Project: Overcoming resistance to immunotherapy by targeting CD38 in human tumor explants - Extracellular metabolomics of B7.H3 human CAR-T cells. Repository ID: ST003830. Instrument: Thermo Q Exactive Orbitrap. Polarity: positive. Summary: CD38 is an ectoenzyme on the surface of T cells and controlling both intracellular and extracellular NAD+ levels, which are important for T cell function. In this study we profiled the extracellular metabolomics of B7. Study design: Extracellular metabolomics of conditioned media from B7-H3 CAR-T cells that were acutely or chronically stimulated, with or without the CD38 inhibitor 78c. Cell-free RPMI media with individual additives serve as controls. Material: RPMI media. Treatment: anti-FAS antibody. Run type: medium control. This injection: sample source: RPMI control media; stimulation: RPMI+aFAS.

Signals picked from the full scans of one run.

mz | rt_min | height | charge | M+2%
518.276 | 1.84 | 1.3e6 | 1 | -
568.340 | 1.84 | 1.1e6 | 1 | -
606.345 | 1.84 | 9.4e5 | - | -
343.227 | 1.84 | 9.1e5 | 1 | -
319.227 | 1.84 | 8.8e5 | - | -
325.216 | 1.84 | 8.1e5 | 1 | -
297.242 | 1.84 | 7.4e5 | - | -
276.196 | 1.84 | 7.1e5 | - | -
500.278 | 1.84 | 6.6e5 | - | -
337.236 | 1.84 | 6.3e5 | - | -
546.356 | 1.84 | 6.1e5 | - | -
634.375 | 1.84 | 6.0e5 | - | -
321.242 | 1.84 | 5.4e5 | - | -
171.138 | 1.84 | 5.1e5 | - | -
341.211 | 1.84 | 4.5e5 | - | -
117.070 | 1.84 | 4.2e5 | - | -
396.201 | 1.84 | 4.1e5 | - | -
435.248 | 1.84 | 3.9e5 | - | -
485.268 | 1.84 | 3.9e5 | - | -
317.211 | 1.84 | 3.9e5 | - | -
331.002 | 1.84 | 3.8e5 | - | -
220.170 | 1.84 | 3.7e5 | - | -
159.065 | 1.84 | 3.7e5 | - | -
431.161 | 1.84 | 3.4e5 | - | -
520.189 | 1.84 | 3.2e5 | - | -
162.076 | 1.86 | 2.6e6 | - | -
316.212 | 1.86 | 1.6e6 | - | -
351.180 | 1.86 | 9.6e5 | - | -
459.251 | 1.86 | 8.9e5 | - | -
359.221 | 1.86 | 7.8e5 | - | -
335.221 | 1.86 | 6.6e5 | - | -
147.040 | 1.86 | 5.5e5 | - | -
379.249 | 1.86 | 5.3e5 | - | -
235.165 | 1.86 | 5.2e5 | - | -
396.274 | 1.86 | 4.8e5 | - | -
290.171 | 1.86 | 4.7e5 | - | -
353.079 | 1.86 | 4.6e5 | - | -
375.216 | 1.86 | 4.5e5 | - | -
279.232 | 1.86 | 4.4e5 | - | -
401.230 | 1.86 | 4.1e5 | - | -
